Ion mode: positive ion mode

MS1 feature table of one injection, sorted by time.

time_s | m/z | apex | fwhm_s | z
556 | 139.992 | 2.1e1 | 10 | -
558 | 169.974 | 1.4e1 | 7 | -
558 | 112.967 | 1.4e1 | 4 | -
559 | 184.974 | 1.4e1 | 4 | -
559 | 139.025 | 8.6e0 | 5 | -
559 | 114.970 | 8.6e0 | 5 | -
559 | 319.032 | 6.1e0 | 5 | -
560 | 171.991 | 1.0e1 | 4 | -
561 | 145.943 | 1.1e1 | 5 | -
561 | 179.104 | 7.1e0 | 5 | -
561 | 141.961 | 3.4e1 | 2 | -
561 | 102.136 | 5.1e0 | 5 | -
562 | 115.968 | 1.9e1 | 15 | -
562 | 114.075 | 5.1e0 | 4 | -
562 | 139.990 | 2.3e1 | 11 | -
562 | 117.939 | 7.1e0 | 5 | -
562 | 140.959 | 4.1e0 | 4 | -
563 | 100.019 | 7.1e0 | 4 | -
563 | 112.516 | 5.7e0 | 4 | -
563 | 156.964 | 1.2e1 | 4 | -
564 | 143.959 | 1.7e1 | 3 | -
564 | 112.019 | 5.2e1 | 73 | -
564 | 158.002 | 1.3e1 | 9 | -
564 | 169.978 | 1.1e1 | 6 | -
565 | 154.988 | 1.6e1 | 8 | -
565 | 110.522 | 8.1e0 | 3 | -
566 | 141.963 | 4.7e1 | 4 | -
566 | 139.020 | 8.1e0 | 6 | -
567 | 130.969 | 5.2e1 | 33 | -
567 | 186.956 | 4.2e1 | 16 | -
567 | 112.527 | 9.1e0 | 4 | -
567 | 275.190 | 7.1e0 | 3 | -
567 | 145.937 | 1.8e1 | 4 | -
567 | 124.966 | 5.1e0 | 4 | -
569 | 102.017 | 7.1e0 | 6 | -
570 | 139.020 | 7.1e0 | 3 | -
570 | 171.988 | 1.0e1 | 4 | -
570 | 101.512 | 4.1e0 | 4 | -
571 | 141.959 | 4.5e1 | 6 | -
571 | 137.992 | 5.1e0 | 4 | -
572 | 127.968 | 6.7e0 | 3 | -
573 | 111.523 | 1.4e1 | 11 | -
573 | 149.950 | 7.6e0 | 4 | -
573 | 102.038 | 5.1e0 | 7 | -
573 | 100.512 | 2.8e1 | 11 | -
573 | 102.132 | 5.0e0 | 6 | -
574 | 112.519 | 9.1e0 | 9 | -
575 | 130.971 | 3.8e1 | 4 | -
575 | 165.985 | 8.1e0 | 3 | -
576 | 153.980 | 7.4e0 | 5 | -
577 | 111.987 | 2.0e1 | 18 | -
578 | 159.966 | 1.2e1 | 6 | -
579 | 186.956 | 3.7e1 | 12 | -
580 | 112.964 | 1.2e1 | 11 | -
580 | 102.099 | 5.1e0 | 4 | -
581 | 113.021 | 1.0e1 | 11 | -
581 | 115.968 | 2.0e1 | 7 | -
581 | 130.010 | 9.1e0 | 7 | -
581 | 101.076 | 6.7e0 | 4 | -
582 | 143.965 | 1.2e1 | 7 | -
582 | 165.995 | 7.1e0 | 4 | -
582 | 114.978 | 6.1e0 | 4 | -
582 | 101.511 | 5.1e0 | 2 | -
584 | 128.954 | 4.0e1 | 25 | -
584 | 124.968 | 6.1e0 | 4 | -
586 | 333.198 | 9.1e0 | 3 | -
586 | 275.890 | 5.1e0 | 3 | -
587 | 184.982 | 1.5e1 | 7 | -
587 | 114.971 | 8.1e0 | 5 | -
587 | 101.514 | 5.2e0 | 6 | -
588 | 112.521 | 1.0e1 | 8 | -
588 | 115.971 | 2.0e1 | 8 | -
589 | 139.994 | 2.4e1 | 6 | -
589 | 184.990 | 1.6e1 | 4 | -
589 | 101.014 | 4.1e0 | 11 | -
589 | 102.035 | 9.4e0 | 5 | -
590 | 159.961 | 8.1e0 | 3 | -
590 | 112.957 | 9.1e0 | 3 | -
591 | 143.962 | 1.6e1 | 5 | -
591 | 110.515 | 7.1e0 | 5 | -
591 | 139.030 | 4.2e0 | 9 | -
592 | 158.007 | 1.4e1 | 2 | -
592 | 169.985 | 1.1e1 | 2 | -
592 | 165.987 | 9.1e0 | 4 | -
593 | 113.017 | 1.3e1 | 18 | -
593 | 187.959 | 8.7e0 | 6 | -
595 | 141.962 | 4.7e1 | 12 | -
595 | 184.983 | 1.8e1 | 7 | -
595 | 111.986 | 1.6e1 | 8 | -
596 | 183.081 | 2.3e1 | 4 | -
597 | 130.970 | 4.1e1 | 7 | -
597 | 186.958 | 3.2e1 | 5 | -
597 | 138.981 | 5.1e0 | 4 | -
597 | 110.523 | 5.1e0 | 5 | -
598 | 113.021 | 6.1e0 | 6 | -
599 | 113.970 | 4.6e1 | 3 | -
600 | 154.992 | 1.7e1 | 8 | -
602 | 144.980 | 6.1e0 | 7 | -
602 | 139.991 | 2.8e1 | 20 | -
602 | 100.016 | 6.3e0 | 12 | -
602 | 117.936 | 5.1e0 | 7 | -
603 | 100.513 | 2.7e1 | 39 | -
603 | 141.964 | 5.0e1 | 11 | -
604 | 117.965 | 9.3e0 | 9 | -
605 | 140.994 | 1.3e1 | 7 | -
605 | 109.022 | 4.1e0 | 4 | -
605 | 102.096 | 6.1e0 | 8 | -
606 | 139.988 | 3.4e1 | 5 | -
606 | 338.224 | 1.0e1 | 2 | -
607 | 114.978 | 9.9e0 | 6 | -
607 | 415.196 | 3.5e1 | 4 | -
607 | 297.232 | 6.1e0 | 4 | -
608 | 113.967 | 4.7e1 | 4 | -
608 | 165.988 | 9.1e0 | 4 | -
608 | 144.998 | 6.0e0 | 4 | -
608 | 184.988 | 2.0e1 | 11 | -
608 | 101.074 | 7.1e0 | 5 | -
609 | 128.954 | 3.8e1 | 12 | -
609 | 415.181 | 2.9e1 | 4 | -
609 | 111.523 | 2.2e1 | 4 | -
609 | 111.987 | 1.8e1 | 6 | -
610 | 141.957 | 3.5e1 | 4 | 1
611 | 139.988 | 2.6e1 | 3 | -
611 | 112.964 | 1.4e1 | 4 | -
611 | 100.018 | 7.1e0 | 8 | -
611 | 171.995 | 7.1e0 | 5 | -
612 | 360.295 | 4.1e1 | 4 | -
612 | 111.525 | 2.2e1 | 4 | -
612 | 182.980 | 1.2e1 | 8 | -
612 | 115.971 | 2.1e1 | 10 | -
612 | 143.962 | 2.0e1 | 8 | -
612 | 135.117 | 1.6e1 | 10 | -
612 | 111.520 | 1.4e1 | 5 | -
613 | 130.970 | 3.8e1 | 13 | -
613 | 115.966 | 1.6e1 | 5 | -
613 | 346.279 | 4.7e1 | 6 | -
613 | 112.961 | 1.1e1 | 2 | -
614 | 700.315 | 3.2e1 | 4 | -
614 | 498.273 | 1.5e1 | 2 | -
614 | 297.231 | 1.0e1 | 3 | -
614 | 136.122 | 4.1e0 | 6 | -
614 | 659.312 | 3.6e1 | 3 | -
614 | 569.199 | 1.1e1 | 7 | -
614 | 101.080 | 7.1e0 | 5 | -
615 | 184.985 | 1.7e1 | 7 | -
615 | 102.093 | 5.1e0 | 3 | -
617 | 110.523 | 6.1e0 | 4 | -
618 | 139.992 | 3.1e1 | 7 | -
618 | 112.524 | 1.1e1 | 5 | -
618 | 735.236 | 5.1e0 | 4 | -
619 | 360.288 | 4.1e1 | 5 | -
619 | 191.178 | 1.1e1 | 6 | -
619 | 112.955 | 6.1e0 | 5 | -
620 | 151.098 | 8.7e0 | 3 | -
620 | 101.012 | 6.1e0 | 5 | -
620 | 165.986 | 6.1e0 | 3 | -
620 | 243.195 | 2.0e1 | 5 | -
620 | 101.074 | 1.2e1 | 4 | -
620 | 143.955 | 1.2e1 | 6 | -
620 | 661.314 | 1.0e1 | 7 | -
620 | 752.215 | 6.1e0 | 6 | -
621 | 405.318 | 1.4e1 | 3 | -
621 | 112.955 | 6.1e0 | 5 | -
621 | 102.037 | 6.1e0 | 6 | -
621 | 390.306 | 3.4e1 | 3 | -
622 | 335.242 | 5.2e1 | 7 | -
622 | 705.782 | 1.8e1 | 3 | -
622 | 111.984 | 1.5e1 | 8 | -
622 | 779.240 | 1.3e1 | 5 | -
622 | 615.248 | 1.1e1 | 5 | -
622 | 178.989 | 5.1e0 | 3 | -
622 | 677.323 | 3.6e1 | 3 | -
622 | 515.288 | 2.1e1 | 7 | -
622 | 156.983 | 1.7e1 | 3 | -
622 | 171.986 | 1.0e1 | 5 | -
622 | 499.284 | 1.0e1 | 5 | -
622 | 516.302 | 7.1e0 | 4 | -
623 | 141.964 | 4.4e1 | 13 | -
623 | 113.020 | 1.4e1 | 11 | -
623 | 130.972 | 3.2e1 | 3 | -
623 | 163.987 | 5.1e0 | 3 | -
624 | 115.967 | 2.2e1 | 3 | -
624 | 540.276 | 9.0e0 | 4 | -
624 | 126.958 | 5.1e0 | 5 | -
625 | 390.300 | 4.1e1 | 5 | -
625 | 128.952 | 2.6e1 | 4 | -
625 | 111.524 | 2.5e1 | 7 | -
625 | 186.958 | 3.8e1 | 12 | -
625 | 139.988 | 2.6e1 | 6 | -
625 | 111.981 | 1.2e1 | 3 | -
626 | 158.005 | 1.3e1 | 8 | -
626 | 130.007 | 6.1e0 | 3 | -
626 | 382.234 | 1.9e1 | 6 | -
627 | 128.957 | 3.1e1 | 4 | -
627 | 184.980 | 1.9e1 | 9 | -
627 | 253.208 | 8.1e0 | 5 | -
627 | 129.955 | 6.1e0 | 2 | -
628 | 126.968 | 7.1e0 | 5 | -
628 | 102.092 | 5.1e0 | 3 | -
629 | 478.235 | 1.0e1 | 7 | -
